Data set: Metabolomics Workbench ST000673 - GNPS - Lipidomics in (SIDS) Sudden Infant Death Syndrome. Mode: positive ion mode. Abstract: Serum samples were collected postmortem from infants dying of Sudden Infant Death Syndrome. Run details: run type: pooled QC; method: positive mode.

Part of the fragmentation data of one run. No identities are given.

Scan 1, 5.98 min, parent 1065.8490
mz;I
184.0739;137
542.4949;34
666.4825;125
703.5695;1000
704.5634;42
725.5526;556
726.5562;36
1065.8462;655

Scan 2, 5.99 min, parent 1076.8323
mz;I
542.4904;61
666.4833;185
725.5569;1000
726.5612;125
1076.8386;477

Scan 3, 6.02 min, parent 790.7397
mz;I
184.0733;237
369.3517;1000
404.3889;351
604.5410;52
605.5424;166
607.4678;163
649.5161;85
703.5730;406
731.4620;189
782.5652;33
790.7405;42

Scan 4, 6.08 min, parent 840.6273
mz;I
184.0735;111
782.5685;1000
840.6191;223

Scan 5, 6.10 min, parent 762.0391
mz;I
184.0736;318
185.0768;32
502.3285;41
520.4996;35
577.5185;237
599.5055;41
615.4937;21
621.4545;28
621.5007;157
621.9359;56
703.5696;627
704.5694;189
706.5535;32
719.4520;23
725.5285;56
725.5637;57
739.4646;23
744.5413;28
745.5460;30
756.5417;28
757.5323;43
760.1487;19
762.0444;1000

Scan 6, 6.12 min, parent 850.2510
mz;I
221.0840;16
223.0636;34
266.9993;46
281.0513;105
297.0827;36
341.0174;114
355.0704;426
371.1016;305
415.0364;19
429.0888;154
445.1186;204
503.1061;53
519.1381;35
577.1259;29
815.2123;149
850.2495;1000

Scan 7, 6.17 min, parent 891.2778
mz;I
184.0740;79
613.5562;33
614.5599;128
724.0518;30
814.5315;61
831.5583;33
832.5806;169
833.5847;1000
874.5687;43
891.2792;409

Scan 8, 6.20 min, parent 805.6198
mz;I
184.0727;279
621.4804;11
622.4852;31
706.5358;14
732.5511;15
745.4886;9
746.4791;31
782.5695;49
787.6082;15
805.6176;1000

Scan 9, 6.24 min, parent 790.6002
mz;I
184.0735;268
363.2908;32
605.5483;104
649.5175;448
732.5527;1000
756.5568;31

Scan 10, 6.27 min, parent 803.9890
mz;I
184.0737;701
185.0772;70
621.4828;258
745.4750;246
782.5646;861
783.5707;1000
784.5729;544

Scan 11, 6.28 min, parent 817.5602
mz;I
184.0734;352
185.0758;32
623.5100;36
645.4916;134
717.5823;38
759.5679;83
769.4811;162
770.4644;31
805.5540;30
806.5676;1000
807.5732;156
808.5701;89
809.5884;71
810.5883;40
811.5842;39

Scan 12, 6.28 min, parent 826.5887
mz;I
184.0745;158
203.1820;6
341.2918;6
550.3281;7
551.3299;37
627.5185;44
627.5390;55
641.5457;50
661.9262;8
782.5731;46
808.5707;30
808.6069;8
826.5939;1000

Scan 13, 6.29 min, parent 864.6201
mz;I
184.0734;100
806.5679;1000
864.6202;214

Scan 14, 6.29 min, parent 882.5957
mz;I
184.0736;159
605.5482;396
782.5674;465
783.5704;252
865.5806;53
882.5971;1000

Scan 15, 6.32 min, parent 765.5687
mz;I
580.5372;203
623.5023;77
624.5056;1000

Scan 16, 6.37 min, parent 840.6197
mz;I
184.0730;104
655.5651;1000
782.5683;841

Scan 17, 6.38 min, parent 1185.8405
mz;I
184.0734;151
655.5657;47
758.5723;608
759.5645;300
760.5699;51
780.5410;346
780.5770;197
781.5499;146
782.5414;265
782.5776;424
783.5435;220
783.5862;126
804.5381;112
804.5618;174
805.5538;161
806.5638;296
807.5651;280
808.5855;438
829.5995;120
830.5352;47
830.5714;257
831.5718;113
832.5556;187
832.5864;60
832.6081;80
833.5659;70
854.5651;122
1185.8529;1000

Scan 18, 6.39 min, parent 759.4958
mz;I
86.0984;45
125.0004;106
184.0728;1000
184.9627;54
185.0753;381
496.3405;31
497.3439;39
757.1456;147

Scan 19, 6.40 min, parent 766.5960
mz;I
184.0734;146
581.5410;41
625.5192;375
758.5704;1000

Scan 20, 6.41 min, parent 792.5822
mz;I
184.0730;287
185.0755;9
605.5513;17
606.5539;27
607.5547;143
649.5217;11
650.5183;23
651.5269;158
758.5696;302
759.5709;260
760.5779;17
780.5505;11
783.5696;13
784.5722;9
792.5863;1000

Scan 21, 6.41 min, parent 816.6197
mz;I
184.0732;142
631.5640;65
675.5339;32
758.5688;1000
816.6155;269

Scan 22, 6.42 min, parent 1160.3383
mz;I
184.0723;68
597.4794;45
621.4915;38
721.4799;104
758.5687;553
759.5660;72
780.5503;1000
781.5504;355
782.5648;337
783.5702;39
804.5491;414
805.5421;49
1160.3368;760

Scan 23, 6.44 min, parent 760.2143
mz;I
125.0001;46
184.0729;1000
185.0762;372
186.0777;135
758.1404;34

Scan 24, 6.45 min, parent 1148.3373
mz;I
184.0739;67
597.4894;34
721.4766;82
758.5656;765
759.5732;85
780.5505;1000
781.5573;82
1148.3370;347

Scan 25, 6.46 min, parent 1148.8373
mz;I
184.0728;94
597.4818;46
721.4747;83
758.5660;901
759.5712;355
780.5487;1000
781.5536;468
782.5585;60
1148.8390;592

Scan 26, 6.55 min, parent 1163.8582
mz;I
184.0733;135
758.5693;503
759.5710;299
760.5747;37
782.5651;30
783.5707;31
784.5814;1000
785.5883;514
786.5902;37

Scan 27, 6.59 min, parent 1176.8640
mz;I
184.0730;95
758.5727;57
780.5394;33
782.5626;32
784.5786;1000
785.5859;473
786.5911;83
808.5776;45
809.5837;55

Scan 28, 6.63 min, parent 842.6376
mz;I
184.0732;112
784.5830;1000
842.6354;207

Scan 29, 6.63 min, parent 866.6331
mz;I
184.0733;106
808.5828;1000
866.6322;268

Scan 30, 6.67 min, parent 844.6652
mz;I
184.0735;95
785.5887;134
786.5892;1000

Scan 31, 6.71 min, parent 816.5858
mz;I
184.0731;218
631.5665;21
758.5674;544
816.5914;1000

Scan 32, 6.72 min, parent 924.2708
mz;I
147.0661;9
223.0615;20
266.9970;27
281.0494;57
297.0836;21
341.0168;93
355.0697;250
371.1004;247
389.1174;13
415.0356;25
429.0909;198
445.1212;156
503.1052;41
519.1209;16
593.1728;8
651.1393;9
784.5728;14
842.5728;15
889.2328;134
924.2708;1000

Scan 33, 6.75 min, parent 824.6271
mz;I
184.0727;174
737.5735;31
766.5723;1000

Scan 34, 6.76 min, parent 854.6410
mz;I
184.0733;234
756.5497;87
767.5723;451
768.6002;37
772.5064;33
795.5020;43
796.5859;1000

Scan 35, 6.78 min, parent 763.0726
mz;I
125.0001;32
184.0727;1000
185.0764;245
186.0751;99
378.2717;55
379.2773;35
385.2747;124
386.2760;65
616.1673;52
622.5216;51
697.4808;41
698.4860;40
731.5034;61
732.5097;50
734.5700;309
735.5757;337
736.5848;93
756.5482;389
757.5504;271
763.0642;110

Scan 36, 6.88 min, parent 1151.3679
mz;I
184.0733;86
599.5013;38
723.4890;77
760.5826;894
761.5828;98
782.5654;1000
783.5695;107
1151.3589;357

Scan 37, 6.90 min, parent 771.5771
mz;I
184.0737;927
185.0761;129
577.5203;37
599.5012;64
723.4922;134
760.5823;1000
761.5851;108

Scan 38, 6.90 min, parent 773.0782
mz;I
125.0015;33
184.0740;1000
185.0774;121
186.0769;37
578.5247;38
600.5014;57
601.5018;34
724.4941;89
725.4943;88
760.5881;376
761.5855;401
762.5910;378
763.6000;147
768.5851;228
773.0732;135

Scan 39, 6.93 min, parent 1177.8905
mz;I
184.0730;110
760.5845;1000
761.5891;533
762.6013;37
782.5585;38
782.5800;34
783.5612;47
783.5848;39
784.5939;68
786.6010;59
787.5960;37
809.5957;36
833.5828;32
834.5987;535
835.6010;354

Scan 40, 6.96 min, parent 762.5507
mz;I
124.9998;37
184.0730;1000
185.0761;428
186.0776;186
760.1501;42

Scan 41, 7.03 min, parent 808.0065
mz;I
184.0731;346
185.0740;40
603.5254;30
625.5197;83
749.5123;126
786.5967;732
787.5997;1000
788.6057;410

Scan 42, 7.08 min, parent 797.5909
mz;I
184.0732;395
185.0756;32
625.5153;117
749.5064;149
786.5995;1000
787.6024;134

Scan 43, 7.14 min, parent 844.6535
mz;I
184.0731;109
786.5995;1000
844.6502;214

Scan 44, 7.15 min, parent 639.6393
mz;I
88.1137;406
264.2672;112
282.2775;35
516.5165;55
534.5226;388
552.5343;110
604.6105;13
622.3094;113
639.6411;1000

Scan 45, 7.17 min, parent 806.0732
mz;I
184.0737;370
502.3307;89
503.3322;48
506.2845;18
506.3596;64
507.3564;31
507.3718;16
603.5187;17
604.5403;28
623.5034;24
663.9443;53
665.5385;27
665.5596;30
718.5828;45
746.4822;22
747.4724;18
747.5034;19
786.6020;61
787.5992;30
803.4785;18
803.9971;18
806.0732;1000

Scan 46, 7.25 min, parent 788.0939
mz;I
125.0002;37
184.0732;1000
185.0761;177

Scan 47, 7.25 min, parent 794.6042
mz;I
184.0729;170
653.5488;364
794.5968;1000

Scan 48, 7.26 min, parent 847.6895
mz;I
184.0730;272
185.0743;12
746.6036;21
760.5857;215
774.6001;11
789.6076;34
835.6117;12
847.6798;1000

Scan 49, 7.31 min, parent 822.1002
mz;I
124.9995;31
184.0731;1000
185.0756;92
579.5295;37
808.5962;38
809.5790;44
812.6115;133
813.6201;166
814.6149;81

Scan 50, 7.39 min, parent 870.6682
mz;I
184.0731;116
812.6157;1000

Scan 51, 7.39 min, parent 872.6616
mz;I
184.0733;136
219.1728;22
785.6184;13
785.6550;47
813.6209;36
814.6211;340
872.6514;1000
